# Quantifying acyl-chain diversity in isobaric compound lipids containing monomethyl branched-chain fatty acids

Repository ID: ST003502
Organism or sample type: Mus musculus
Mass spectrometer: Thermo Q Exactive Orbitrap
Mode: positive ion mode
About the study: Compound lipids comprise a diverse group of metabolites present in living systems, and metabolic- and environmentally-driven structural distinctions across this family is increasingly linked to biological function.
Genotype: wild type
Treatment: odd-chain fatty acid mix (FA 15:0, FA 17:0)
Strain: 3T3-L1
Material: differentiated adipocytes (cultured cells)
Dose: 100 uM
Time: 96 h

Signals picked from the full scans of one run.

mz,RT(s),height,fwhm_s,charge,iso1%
756.6341,1291,3.6e5,12,1,47
732.5844,1292,7.8e5,17,1,45
643.5265,1293,2.7e6,6,1,50
603.5342,1293,1.1e6,6,1,44
796.6647,1293,6.9e5,9,1,49
1186.0179,1293,4.3e5,5,1,73
819.6528,1293,4.0e5,7,1,44
577.5184,1294,4.2e6,7,1,43
339.2887,1294,3.6e6,6,1,21
551.5028,1294,3.3e6,7,1,40
586.5398,1294,3.3e6,5,1,47
671.5211,1294,2.9e6,10,1,45
667.5264,1294,2.5e6,6,1,42
782.6050,1294,2.0e6,7,1,59
595.5290,1294,9.8e5,6,1,35
633.4849,1294,9.2e5,7,1,40
629.5495,1294,7.9e5,5,1,38
381.2991,1294,6.0e5,10,1,24
607.4689,1294,5.0e5,6,1,43
645.5455,1294,4.8e5,4,-,-
804.5868,1294,4.4e5,6,1,64
690.6013,1294,4.2e5,6,1,59
569.5130,1294,3.7e5,6,1,35
395.3147,1294,3.6e5,10,1,23
694.5974,1295,2.8e6,11,1,47
341.3043,1295,9.1e5,7,1,24
808.6208,1295,6.9e5,7,-,-
687.4951,1295,5.5e5,10,1,50
453.3565,1295,4.1e5,9,1,30
688.5864,1295,3.9e5,7,1,61
535.4716,1295,3.8e5,6,1,50
769.6368,1295,3.5e5,10,-,-
467.3718,1296,3.9e5,10,1,31
726.6231,1297,2.3e6,10,1,49
754.6518,1297,6.3e5,12,1,51
768.6337,1298,7.4e5,8,-,-
728.5810,1298,5.6e5,5,1,46
311.2574,1298,4.1e5,8,1,26
810.6811,1298,3.7e6,5,1,59
792.6703,1298,2.2e6,7,1,51
757.5938,1298,1.2e6,12,1,49
778.6547,1298,7.2e5,16,1,66
630.6173,1298,4.6e5,6,1,41
752.6388,1299,2.4e6,11,1,56
696.6125,1299,1.7e6,12,1,45
369.2992,1299,3.8e5,12,-,-
645.5056,1300,4.1e6,11,1,48
596.5970,1300,2.9e6,7,1,40
724.6436,1300,9.5e5,13,-,-
661.4797,1300,7.0e5,12,1,50
367.2835,1300,5.9e5,6,1,22
774.5999,1300,4.8e5,13,-,-
619.4902,1301,9.1e5,7,1,42
780.6703,1301,6.0e5,15,1,57
602.5866,1301,4.3e5,7,1,40
620.5967,1301,4.0e5,7,-,-
784.6145,1301,3.5e5,14,-,-
531.4403,1302,7.0e5,9,1,46
835.6657,1304,3.9e6,7,1,54
579.5816,1304,1.6e6,7,1,42
680.7016,1304,9.8e5,6,1,46
692.5816,1304,7.9e5,13,1,53
576.5708,1305,9.8e5,6,1,43
744.5892,1305,8.3e5,10,-,-
594.5813,1305,7.8e5,6,1,37
650.5708,1305,6.0e5,5,1,41
655.5278,1305,3.5e5,7,1,44
766.6546,1305,2.9e6,7,1,53
604.6021,1305,6.4e5,5,1,43
733.7176,1305,3.9e5,7,1,57
668.5960,1306,1.9e6,6,1,50
960.7339,1307,4.6e5,7,1,56
827.7013,1308,1.0e6,7,1,59
640.6231,1309,1.3e6,6,1,44
494.5289,1309,1.3e6,6,1,33
803.5426,1309,8.1e5,21,-,-
980.2776,1310,6.5e5,6,-,-
981.2785,1310,6.5e5,6,1,85
704.5816,1311,5.2e5,7,1,47
642.5797,1311,1.1e6,5,1,43
789.6835,1311,8.3e5,7,1,56
800.6502,1311,3.6e5,9,1,66
602.5864,1312,2.6e6,6,1,47
620.5970,1312,2.4e6,6,1,44
832.6636,1312,1.8e6,7,1,55
810.6806,1312,1.3e6,7,1,48
730.5975,1312,4.8e5,7,1,54
796.6212,1312,4.5e5,7,-,-
793.6728,1313,5.8e5,12,-,-
830.6615,1313,4.7e5,17,-,-
631.5264,1314,1.6e6,7,1,44
605.5107,1314,1.1e6,8,1,42
565.5183,1314,8.3e5,7,1,51
339.2886,1314,4.9e5,7,1,20
626.5712,1315,2.3e6,7,1,42
745.5939,1315,2.0e6,9,1,46
736.6438,1315,1.8e6,9,1,46
722.6286,1315,1.6e6,29,1,55
467.3722,1315,1.3e6,10,1,30
764.6751,1315,1.1e6,9,1,50
701.5112,1315,9.2e5,7,1,38
591.5341,1315,8.5e5,8,1,45
600.5552,1315,8.3e5,6,1,34
409.3304,1315,7.7e5,5,1,22
327.2887,1315,7.2e5,6,1,25
707.5993,1315,7.1e5,19,-,-
805.6509,1315,5.5e5,10,-,-
831.6656,1315,5.3e5,10,-,-
769.6734,1315,3.9e5,11,1,37
782.6495,1315,3.8e5,12,1,70
523.4712,1315,3.5e5,6,1,34
724.6439,1316,3.6e6,7,1,49
738.6594,1316,2.9e6,8,1,49
823.6654,1316,2.5e6,7,1,41
381.2991,1316,2.2e6,7,1,25
675.4953,1316,2.1e6,8,1,41
697.6161,1316,2.0e6,8,-,-
383.3149,1316,1.6e6,6,1,27
549.4870,1316,1.4e6,6,1,39
792.6704,1316,1.1e6,10,-,-
846.6771,1316,5.2e5,7,1,54
797.6260,1316,4.4e5,13,1,74
649.4808,1316,3.9e5,8,-,-
313.2729,1316,3.8e5,6,1,17
1049.7988,1316,3.7e5,10,1,66
794.6856,1318,6.8e5,14,1,66
493.3883,1318,5.8e5,10,1,32
808.6629,1318,3.6e5,7,-,-
766.6544,1319,3.2e6,11,1,55
771.6097,1319,1.4e6,10,1,55
616.6022,1320,1.4e6,6,1,50
634.6126,1320,1.3e6,6,1,44
758.6048,1322,3.2e6,7,1,52
633.5058,1322,2.0e6,11,1,35
706.5972,1322,1.3e6,19,-,-
784.6204,1322,1.2e6,9,1,59
355.2834,1322,8.8e5,7,1,28
780.5874,1322,8.2e5,7,1,52
685.6153,1322,4.0e5,13,1,27
827.7034,1324,5.2e5,9,1,53
618.6171,1324,4.6e5,7,1,48
666.6864,1324,4.3e6,6,1,44
798.6808,1324,3.7e6,7,1,53
615.5791,1324,3.4e6,7,1,38
638.6557,1324,2.9e6,6,1,43
780.6701,1324,2.5e6,7,1,46
652.6712,1324,1.7e6,6,1,43
310.3098,1324,1.5e6,6,1,25
664.5867,1324,1.1e6,7,1,60
974.7495,1324,8.4e5,6,1,59
669.5424,1324,7.6e5,7,1,35
637.6341,1324,5.6e5,6,-,-
1208.1704,1324,5.4e5,6,1,91
309.3258,1324,4.2e5,6,1,29
786.6310,1324,3.8e5,11,-,-
996.7317,1325,5.3e5,6,1,59
1054.2964,1326,6.3e5,6,-,-
1055.2972,1327,7.2e5,5,1,87
590.5867,1327,6.5e5,7,1,45
760.6153,1327,5.8e5,16,1,42
608.5969,1327,5.0e5,6,1,45
860.7328,1327,4.3e5,9,1,63
720.6128,1330,1.2e6,17,1,48
508.5447,1330,9.4e5,6,1,39
813.6560,1331,3.8e5,7,1,51
810.6371,1331,5.0e5,6,1,71
616.6022,1332,2.4e6,7,1,43
634.6128,1332,2.1e6,7,1,46
656.5954,1332,8.5e5,6,1,52
770.6507,1332,5.1e5,8,1,46
699.5525,1333,1.6e6,16,1,47
844.6774,1333,9.4e5,7,1,56
579.5341,1334,1.5e6,6,1,36
645.5422,1334,1.3e6,6,1,47
395.3146,1334,5.6e5,10,1,27
796.6650,1334,4.1e5,8,1,55
640.5869,1335,1.8e6,6,1,44
619.5266,1335,1.6e6,7,1,42
614.5712,1335,9.8e5,6,-,-
689.5108,1335,9.2e5,9,1,54
341.3043,1335,7.7e5,6,1,23
605.5498,1335,6.5e5,7,1,43
563.5025,1335,6.0e5,7,1,37
339.2888,1335,4.6e5,7,1,24
313.2731,1335,4.5e5,8,1,23
409.3305,1335,3.7e5,7,1,35
895.6400,1335,3.5e5,7,1,52
647.5214,1336,1.6e6,10,1,40
754.6542,1336,1.3e6,9,1,55
383.3150,1336,5.0e5,6,1,29
670.6116,1338,1.3e6,3,1,68
841.6865,1338,7.2e5,19,1,60
834.7173,1338,6.0e5,26,1,61
729.5424,1338,4.0e5,13,1,45
735.7330,1338,3.6e5,7,1,58
713.5683,1339,2.2e6,20,1,52
737.6477,1339,9.5e5,21,-,-
772.6200,1339,7.4e5,7,-,-
785.6246,1339,5.6e5,7,-,-
806.6858,1339,4.5e5,7,1,60
823.7205,1339,3.7e5,14,-,-
732.6136,1339,3.6e5,23,1,44
369.2993,1340,5.3e5,10,1,21
577.5177,1341,3.7e5,11,1,44
794.6861,1342,3.9e6,7,1,52
1129.3166,1342,9.4e5,5,1,102
632.6310,1342,9.3e5,10,1,57
1128.3153,1342,8.1e5,5,-,-
822.7175,1342,5.9e5,15,-,-
810.7168,1343,7.4e5,21,1,55
815.6709,1344,3.6e5,6,1,70
604.6024,1345,3.5e6,6,1,46
622.6128,1345,2.9e6,6,1,45
739.5842,1345,1.3e6,7,1,50
644.5951,1345,1.1e6,7,1,45
855.7037,1345,5.6e5,18,1,52
535.4718,1345,5.1e5,11,1,34
848.7331,1345,5.0e5,23,-,-
762.6603,1346,7.5e5,10,1,66
603.5485,1347,4.6e5,7,1,42
829.6872,1348,5.6e5,10,1,67
727.5653,1349,3.9e6,5,1,57
744.5919,1349,2.2e6,5,1,54
749.5474,1349,9.9e5,5,-,-
750.5542,1349,8.1e5,8,1,36
773.6238,1349,5.0e5,10,-,-
817.7163,1349,5.0e5,7,-,-
670.6113,1352,2.0e6,5,1,51
735.7327,1352,4.0e5,7,1,44
769.6731,1353,3.7e5,11,1,37
738.6597,1354,3.0e6,8,1,51
624.6283,1354,1.5e6,9,1,48
829.7210,1354,4.8e5,7,1,60
752.6750,1355,2.6e6,10,1,50
409.3305,1355,1.5e6,6,1,24
703.5263,1355,1.3e6,6,1,42
1202.3346,1355,1.0e6,4,1,116
577.5184,1355,8.2e5,8,1,41
383.3149,1356,2.1e6,6,1,26
750.6589,1356,1.9e6,17,1,52
740.6738,1356,1.3e6,7,1,43
836.7328,1356,1.3e6,14,1,57
841.6896,1356,7.8e5,17,-,-
768.6695,1356,7.7e5,10,-,-
677.5114,1356,6.3e5,7,1,43
661.5370,1357,3.7e6,7,1,44
727.5843,1357,2.8e6,14,1,51
698.6226,1357,2.4e6,17,1,35
726.6589,1357,1.6e6,7,1,50
551.5034,1357,8.4e5,7,1,35
786.6337,1357,6.8e5,7,1,51
654.5667,1357,6.4e5,3,1,50
743.5577,1357,4.8e5,8,1,46
820.7368,1357,4.6e5,4,-,-
848.7696,1357,4.1e5,6,-,-
799.6399,1357,3.6e5,8,-,-
824.7325,1358,7.8e5,10,1,51
808.7007,1359,5.6e5,10,-,-
848.6940,1360,7.4e5,6,1,53
826.7118,1360,5.0e5,7,1,75
888.7649,1360,4.2e5,9,1,62
864.7642,1361,1.2e6,14,1,58
702.5715,1361,1.1e6,17,-,-
862.7489,1362,1.2e6,8,1,58
548.4753,1362,4.8e5,12,-,-
890.7806,1362,4.1e5,14,1,83
549.4876,1363,1.5e6,13,1,43
838.7483,1363,1.5e6,14,1,59
867.7074,1363,1.1e6,7,1,49
869.7196,1363,8.8e5,12,1,59
843.7037,1364,1.5e6,13,1,59
618.6179,1364,3.3e6,7,1,49
701.5684,1364,2.5e6,16,-,-
753.5998,1364,1.1e6,10,1,54
621.6286,1364,1.0e6,7,1,42
717.5423,1364,3.6e5,17,1,53
636.6285,1365,2.9e6,7,1,48
658.6108,1365,1.3e6,6,1,37
760.6444,1365,7.4e5,24,1,50
722.7488,1365,6.9e5,6,1,36
708.7332,1365,4.5e5,6,1,35
675.5526,1367,6.9e5,16,1,49
1276.3537,1368,8.6e5,5,1,123
786.6607,1368,5.6e5,19,1,55
536.5759,1370,4.9e5,5,1,39
1101.3116,1370,3.7e5,4,2,88
672.6038,1371,5.8e5,17,-,-
645.5428,1371,3.8e5,6,1,31
640.5867,1371,9.0e5,7,1,45
668.6183,1371,3.5e5,8,1,49
535.5078,1372,7.3e5,7,1,37
369.3358,1372,6.8e5,7,1,23
871.6621,1372,4.6e5,6,-,-
547.4715,1373,1.4e6,12,-,-
607.5653,1373,1.3e6,7,1,45
866.7074,1373,1.3e6,8,-,-
757.5736,1373,9.7e5,10,1,55
465.3933,1373,8.0e5,8,1,32
647.5579,1373,7.9e5,7,1,37
850.7482,1373,7.2e5,19,1,61
521.4561,1373,4.0e5,16,-,-
509.4921,1373,3.8e5,7,1,33
817.6869,1373,3.7e5,10,1,51
798.6581,1373,3.7e5,7,1,50
840.6914,1374,7.7e5,11,-,-
642.6025,1374,7.1e5,7,1,43
808.6986,1374,6.6e5,7,1,59
561.4873,1374,6.1e5,23,1,42
760.5839,1374,4.2e5,4,-,-
341.3044,1375,5.7e5,6,-,-
671.6008,1376,2.2e6,17,-,-
782.6826,1376,4.1e5,9,1,56
766.6902,1377,2.6e6,15,1,48
739.6616,1377,2.6e6,15,-,-
774.6598,1377,8.1e5,27,1,58
780.6697,1377,6.2e5,9,1,49
731.5583,1378,8.9e5,12,1,43
437.3617,1378,5.4e5,10,1,33
878.7802,1378,5.4e5,21,1,66
880.7933,1378,4.2e5,14,-,-
812.7320,1378,4.0e5,12,1,59
857.7190,1378,9.1e5,11,1,57
852.7637,1378,9.0e5,14,1,59
883.7353,1378,4.8e5,10,1,61
439.3776,1378,4.6e5,10,1,34
638.6436,1378,3.8e5,7,1,43
767.6151,1379,3.3e6,12,1,53
563.5028,1379,7.1e5,11,1,37
876.7644,1379,5.4e5,12,1,70
881.7232,1380,6.8e5,8,1,54
783.5910,1380,5.6e5,11,-,-
826.7471,1380,3.8e5,14,-,-
790.6908,1381,2.0e6,15,1,54
855.7081,1381,9.4e5,9,1,35
1351.3733,1381,8.9e5,5,1,118
1350.3721,1381,6.4e5,6,-,-
537.4875,1381,4.3e5,10,1,32
751.7641,1384,4.4e5,5,1,60
788.6752,1384,3.6e6,19,1,55
672.6261,1384,1.9e6,6,1,47
793.6318,1384,5.9e5,18,1,54
737.7475,1384,5.6e5,5,1,42
261.1481,1384,5.6e5,255,-,-
689.5686,1385,1.1e6,6,1,44
800.6756,1385,6.7e5,17,1,63
411.3462,1385,5.7e5,7,1,27
732.6154,1385,3.9e5,8,1,53
800.7152,1389,2.5e6,6,1,57
786.6994,1389,2.0e6,7,1,57
838.6909,1389,1.2e6,9,1,61
865.7671,1389,6.3e5,19,-,-
812.6518,1389,5.6e5,4,1,60
772.6836,1389,5.2e5,7,1,64
721.5771,1390,1.4e6,7,1,47
864.7068,1390,1.3e6,8,1,59
880.7223,1390,8.5e5,7,-,-
854.7071,1391,1.4e6,8,-,-
575.5028,1391,1.0e6,20,1,42
812.6801,1391,6.6e5,6,1,64
479.4088,1391,5.8e5,8,1,41
859.6618,1391,4.7e5,8,1,47
465.3933,1391,4.5e5,9,1,29
781.6308,1392,4.2e6,11,1,50
805.7100,1392,1.5e6,12,-,-
771.5894,1392,1.1e6,10,1,53
797.6070,1392,6.2e5,11,1,47
845.7167,1392,5.3e5,13,-,-
535.4719,1392,5.1e5,10,1,40
780.7060,1393,2.6e6,11,1,58
587.5029,1393,8.6e5,8,1,39
1425.3915,1393,8.4e5,6,1,99
523.5077,1393,4.7e5,6,1,37
628.5869,1393,3.5e5,7,1,51
794.7214,1394,2.3e6,10,1,53
808.7372,1394,1.7e6,10,1,61
1424.3907,1394,5.5e5,6,-,-
453.3934,1394,4.9e5,9,1,40
745.5739,1395,1.0e6,9,1,46
894.8097,1395,4.0e5,30,-,-
866.7796,1396,1.1e6,14,1,58
871.7344,1396,1.1e6,12,1,59
754.6876,1396,9.6e5,12,1,42
892.7957,1396,5.5e5,21,1,71
451.3777,1396,5.2e5,9,1,31
826.6915,1396,5.0e5,10,-,-
209.0806,1397,1.1e6,239,-,-
577.5189,1397,7.7e5,25,1,42
768.7047,1397,7.4e5,13,-,-
890.7798,1397,6.4e5,10,1,62
703.5840,1398,1.0e6,11,1,48
652.6595,1398,7.1e5,7,1,51
551.5034,1398,6.8e5,20,1,36
840.7630,1398,6.1e5,14,-,-
870.7264,1399,7.8e5,17,-,-
873.6781,1400,9.7e5,7,-,-
802.6909,1401,3.5e6,20,1,58
807.6467,1401,7.2e5,10,1,53
840.7083,1402,1.7e6,4,1,59
493.4075,1402,1.5e6,214,-,-
819.6478,1402,4.0e5,14,1,79
